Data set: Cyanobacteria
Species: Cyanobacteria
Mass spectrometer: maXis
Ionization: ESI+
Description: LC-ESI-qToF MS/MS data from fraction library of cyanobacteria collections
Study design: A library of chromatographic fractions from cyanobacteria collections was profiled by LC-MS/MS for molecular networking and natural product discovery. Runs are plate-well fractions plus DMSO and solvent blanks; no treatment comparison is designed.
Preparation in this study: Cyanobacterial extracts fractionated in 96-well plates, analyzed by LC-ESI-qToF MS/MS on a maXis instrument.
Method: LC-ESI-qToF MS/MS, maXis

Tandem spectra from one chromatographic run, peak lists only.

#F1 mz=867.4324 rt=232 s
m=456.173 h=0.03;
m=455.165 h=0.18;
m=454.235 h=0.02;
m=454.171 h=0.33;
m=453.241 h=0.03;
m=453.167 h=1.00;
m=452.224 h=0.03;
m=438.195 h=0.04;
m=437.195 h=0.14;
m=433.174 h=0.03;
m=357.210 h=0.02;
m=354.125 h=0.02;
m=127.990 h=0.02;
m=124.896 h=0.02

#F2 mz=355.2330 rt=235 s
m=335.224 h=0.90;
m=303.236 h=0.74;
m=294.118 h=0.79;
m=292.696 h=0.76;
m=279.119 h=0.76;
m=277.143 h=0.91;
m=221.035 h=0.89;
m=208.096 h=0.87;
m=193.122 h=0.79;
m=181.021 h=0.76;
m=174.984 h=0.76;
m=150.960 h=0.90;
m=139.905 h=0.86;
m=125.060 h=1.00

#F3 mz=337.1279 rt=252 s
m=335.215 h=0.98;
m=335.178 h=0.56;
m=316.148 h=0.50;
m=296.118 h=0.45;
m=291.192 h=0.49;
m=289.179 h=0.98;
m=261.143 h=0.61;
m=257.977 h=0.52;
m=247.977 h=0.47;
m=247.132 h=0.48;
m=239.141 h=0.45;
m=238.157 h=0.50;
m=209.076 h=0.58;
m=179.962 h=1.00

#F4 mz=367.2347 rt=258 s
m=365.209 h=0.12;
m=335.185 h=0.11;
m=328.189 h=0.13;
m=321.165 h=0.10;
m=295.129 h=0.19;
m=290.168 h=0.11;
m=288.168 h=0.26;
m=287.161 h=1.00;
m=277.107 h=0.12;
m=185.122 h=0.09;
m=179.069 h=0.10;
m=164.099 h=0.11;
m=163.078 h=0.11;
m=101.004 h=0.24

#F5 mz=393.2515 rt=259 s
m=393.254 h=1.00;
m=368.146 h=0.30;
m=362.202 h=0.31;
m=361.195 h=1.00;
m=349.127 h=0.16;
m=347.180 h=0.23;
m=289.176 h=0.17;
m=277.140 h=0.19;
m=275.203 h=0.18;
m=261.147 h=0.16;
m=193.085 h=0.22;
m=149.059 h=0.95;
m=143.070 h=0.20;
m=124.121 h=0.17

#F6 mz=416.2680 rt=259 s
m=387.220 h=0.05;
m=339.109 h=0.10;
m=338.106 h=0.21;
m=337.103 h=1.00;
m=311.073 h=0.07;
m=287.160 h=0.10;
m=284.151 h=0.05;
m=249.038 h=0.06;
m=207.140 h=0.06;
m=200.095 h=0.05;
m=150.060 h=0.05;
m=149.059 h=0.05;
m=133.063 h=0.10;
m=109.065 h=0.05

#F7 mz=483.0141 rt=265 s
m=481.251 h=0.09;
m=481.116 h=0.04;
m=480.982 h=1.00;
m=401.234 h=0.05;
m=393.206 h=0.05;
m=389.713 h=0.04;
m=349.035 h=0.05;
m=291.042 h=0.05;
m=287.159 h=0.07;
m=252.068 h=0.07;
m=217.088 h=0.05;
m=211.069 h=0.05;
m=208.087 h=0.05;
m=177.130 h=0.05

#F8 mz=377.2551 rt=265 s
m=375.209 h=0.80;
m=351.106 h=0.34;
m=343.183 h=0.49;
m=333.162 h=0.37;
m=279.160 h=0.37;
m=267.026 h=0.39;
m=235.129 h=0.70;
m=229.080 h=0.59;
m=221.950 h=0.32;
m=221.112 h=1.00;
m=209.117 h=0.44;
m=177.086 h=0.32;
m=154.045 h=0.40;
m=149.095 h=0.34

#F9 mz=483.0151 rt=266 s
m=481.269 h=0.03;
m=481.122 h=0.03;
m=480.984 h=1.00;
m=477.083 h=0.02;
m=444.255 h=0.02;
m=381.110 h=0.02;
m=372.025 h=0.02;
m=323.222 h=0.02;
m=315.151 h=0.02;
m=291.316 h=0.02;
m=275.976 h=0.02;
m=243.140 h=0.02;
m=195.029 h=0.02;
m=176.972 h=0.07

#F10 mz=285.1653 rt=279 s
m=254.260 h=0.74;
m=247.107 h=0.69;
m=245.115 h=1.00;
m=235.759 h=0.81;
m=219.178 h=0.81;
m=213.130 h=0.68;
m=208.099 h=0.71;
m=205.163 h=0.75;
m=192.078 h=0.79;
m=184.122 h=0.72;
m=163.987 h=0.74;
m=137.062 h=0.68;
m=134.052 h=0.75;
m=116.066 h=0.66

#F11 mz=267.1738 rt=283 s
m=265.174 h=0.91;
m=256.907 h=0.41;
m=252.172 h=0.41;
m=248.177 h=0.72;
m=247.164 h=1.00;
m=219.171 h=0.60;
m=205.123 h=0.53;
m=188.925 h=0.48;
m=173.072 h=0.42;
m=164.035 h=0.42;
m=162.096 h=0.48;
m=151.039 h=0.44;
m=116.029 h=0.41;
m=75.929 h=0.41

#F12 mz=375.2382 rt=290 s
m=373.198 h=0.95;
m=332.197 h=0.46;
m=313.214 h=0.44;
m=312.053 h=0.43;
m=299.893 h=0.43;
m=289.171 h=1.00;
m=261.144 h=0.71;
m=251.093 h=0.45;
m=244.178 h=0.45;
m=187.142 h=0.44;
m=173.135 h=0.47;
m=153.048 h=0.49;
m=128.049 h=0.46;
m=117.069 h=0.43

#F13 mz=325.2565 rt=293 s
m=306.181 h=0.49;
m=286.310 h=0.57;
m=277.221 h=0.59;
m=260.219 h=0.51;
m=249.147 h=1.00;
m=248.005 h=0.54;
m=245.113 h=0.49;
m=227.067 h=0.58;
m=195.107 h=0.53;
m=195.068 h=0.49;
m=161.104 h=0.58;
m=160.045 h=0.51;
m=159.117 h=0.49;
m=101.009 h=0.59

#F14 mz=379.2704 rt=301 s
m=377.227 h=1.00;
m=329.196 h=0.20;
m=296.183 h=0.21;
m=291.165 h=0.28;
m=284.149 h=0.20;
m=283.874 h=0.21;
m=265.112 h=0.25;
m=249.151 h=0.21;
m=235.126 h=0.25;
m=234.136 h=0.21;
m=185.099 h=0.23;
m=159.085 h=0.21;
m=157.970 h=0.21;
m=105.072 h=0.22

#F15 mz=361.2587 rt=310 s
m=359.217 h=0.65;
m=359.172 h=0.25;
m=315.155 h=0.24;
m=283.131 h=1.00;
m=232.070 h=0.22;
m=219.072 h=0.24;
m=205.089 h=0.23;
m=199.078 h=0.21;
m=195.119 h=0.22;
m=187.070 h=0.50;
m=169.103 h=0.21;
m=137.058 h=0.20;
m=135.084 h=0.29;
m=109.102 h=0.21

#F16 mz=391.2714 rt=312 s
m=389.227 h=1.00;
m=389.195 h=0.50;
m=372.988 h=0.36;
m=360.752 h=0.35;
m=293.201 h=0.35;
m=293.170 h=0.59;
m=291.153 h=0.55;
m=277.177 h=0.38;
m=247.135 h=0.68;
m=243.144 h=0.35;
m=235.125 h=0.58;
m=233.150 h=0.48;
m=229.012 h=0.39;
m=200.853 h=0.34

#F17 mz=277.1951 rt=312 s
m=275.162 h=1.00;
m=257.101 h=0.29;
m=245.895 h=0.28;
m=223.120 h=0.23;
m=220.074 h=0.24;
m=215.148 h=0.25;
m=195.102 h=0.23;
m=194.993 h=0.28;
m=189.133 h=0.25;
m=177.094 h=0.23;
m=159.120 h=0.26;
m=121.060 h=0.23;
m=112.084 h=0.27;
m=98.906 h=0.24

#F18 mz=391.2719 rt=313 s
m=372.208 h=0.30;
m=345.213 h=0.31;
m=345.130 h=0.32;
m=315.198 h=0.39;
m=313.173 h=0.52;
m=301.146 h=0.31;
m=293.170 h=1.00;
m=279.162 h=0.34;
m=251.133 h=0.30;
m=193.083 h=0.52;
m=176.948 h=0.32;
m=173.092 h=0.31;
m=165.133 h=0.34;
m=160.087 h=0.32

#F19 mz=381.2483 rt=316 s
m=375.123 h=0.49;
m=325.209 h=0.50;
m=315.055 h=0.49;
m=307.092 h=1.00;
m=305.086 h=0.59;
m=299.200 h=0.53;
m=295.194 h=0.50;
m=267.169 h=0.73;
m=185.085 h=0.51;
m=160.126 h=0.60;
m=145.948 h=0.56;
m=145.034 h=0.61;
m=139.085 h=0.46;
m=130.161 h=0.60

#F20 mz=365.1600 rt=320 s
m=363.211 h=0.61;
m=349.273 h=1.00;
m=303.196 h=0.21;
m=289.178 h=0.22;
m=287.157 h=0.27;
m=267.195 h=0.28;
m=251.198 h=0.37;
m=226.180 h=0.21;
m=225.182 h=0.24;
m=223.154 h=0.23;
m=191.180 h=0.33;
m=145.098 h=0.29;
m=135.119 h=0.21;
m=105.074 h=0.21

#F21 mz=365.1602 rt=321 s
m=363.246 h=0.25;
m=363.210 h=0.52;
m=363.171 h=0.14;
m=362.238 h=0.15;
m=350.278 h=0.44;
m=349.273 h=1.00;
m=289.178 h=0.25;
m=267.198 h=0.17;
m=251.201 h=0.19;
m=235.205 h=0.17;
m=215.177 h=0.16;
m=177.122 h=0.19;
m=139.071 h=0.17;
m=107.084 h=0.18

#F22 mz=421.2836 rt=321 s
m=419.276 h=0.35;
m=419.236 h=0.62;
m=418.259 h=0.20;
m=389.231 h=0.41;
m=387.214 h=0.55;
m=385.227 h=0.16;
m=286.187 h=0.21;
m=261.158 h=0.20;
m=249.143 h=1.00;
m=221.115 h=0.21;
m=219.099 h=0.46;
m=217.120 h=0.23;
m=193.080 h=0.31;
m=191.104 h=0.20

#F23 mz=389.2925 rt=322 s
m=387.238 h=1.00;
m=359.216 h=0.49;
m=348.214 h=0.38;
m=323.150 h=0.66;
m=286.198 h=0.41;
m=276.157 h=0.42;
m=261.145 h=0.52;
m=251.077 h=0.44;
m=223.136 h=0.43;
m=223.087 h=0.37;
m=153.085 h=0.37;
m=151.117 h=0.46;
m=147.114 h=0.43;
m=119.049 h=0.37

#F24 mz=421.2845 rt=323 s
m=419.241 h=0.43;
m=390.235 h=0.18;
m=389.224 h=0.30;
m=317.203 h=0.15;
m=277.137 h=0.14;
m=250.147 h=0.15;
m=249.145 h=1.00;
m=233.118 h=0.14;
m=231.136 h=0.15;
m=221.115 h=0.36;
m=220.102 h=0.23;
m=219.097 h=0.38;
m=217.118 h=0.37;
m=193.083 h=0.23

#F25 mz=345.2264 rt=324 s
m=343.225 h=0.05;
m=313.165 h=0.04;
m=277.174 h=0.04;
m=249.151 h=0.06;
m=244.044 h=0.05;
m=235.135 h=0.04;
m=217.193 h=0.04;
m=209.122 h=0.04;
m=208.101 h=0.04;
m=164.078 h=0.22;
m=163.076 h=1.00;
m=160.998 h=0.05;
m=147.080 h=0.04;
m=105.032 h=0.29

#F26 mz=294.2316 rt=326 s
m=279.222 h=0.31;
m=277.220 h=0.31;
m=235.129 h=0.49;
m=206.126 h=0.45;
m=199.101 h=0.34;
m=195.096 h=0.31;
m=192.089 h=0.36;
m=160.129 h=0.79;
m=153.055 h=0.31;
m=147.112 h=0.33;
m=139.038 h=1.00;
m=130.141 h=0.32;
m=119.084 h=0.31;
m=119.030 h=0.36

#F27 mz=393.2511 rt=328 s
m=391.208 h=0.36;
m=359.217 h=1.00;
m=307.152 h=0.69;
m=295.124 h=0.59;
m=293.204 h=0.34;
m=289.172 h=0.44;
m=276.166 h=0.39;
m=275.161 h=0.49;
m=250.148 h=0.37;
m=249.151 h=0.60;
m=235.127 h=0.99;
m=234.161 h=0.40;
m=223.127 h=0.41;
m=194.126 h=0.38

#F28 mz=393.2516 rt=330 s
m=391.198 h=0.25;
m=360.218 h=0.18;
m=359.218 h=0.34;
m=308.153 h=0.19;
m=295.129 h=0.20;
m=275.161 h=1.00;
m=262.152 h=0.30;
m=261.141 h=0.19;
m=250.145 h=0.23;
m=249.147 h=0.73;
m=235.128 h=0.61;
m=234.157 h=0.18;
m=233.155 h=0.24;
m=223.127 h=0.19

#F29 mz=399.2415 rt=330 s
m=354.177 h=1.00;
m=332.882 h=0.57;
m=325.113 h=0.51;
m=315.156 h=0.99;
m=285.146 h=0.51;
m=283.079 h=0.50;
m=256.058 h=0.50;
m=231.132 h=0.80;
m=230.089 h=0.75;
m=219.100 h=0.50;
m=163.116 h=0.80;
m=151.065 h=0.54;
m=142.093 h=0.49;
m=86.928 h=0.49

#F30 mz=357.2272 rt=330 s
m=277.173 h=1.00;
m=274.081 h=0.48;
m=220.943 h=0.41;
m=214.923 h=0.48;
m=195.107 h=0.46;
m=189.141 h=0.49;
m=187.082 h=0.41;
m=175.075 h=0.46;
m=168.095 h=0.42;
m=163.080 h=0.43;
m=158.100 h=0.49;
m=153.090 h=0.53;
m=105.076 h=0.51;
m=105.031 h=0.44
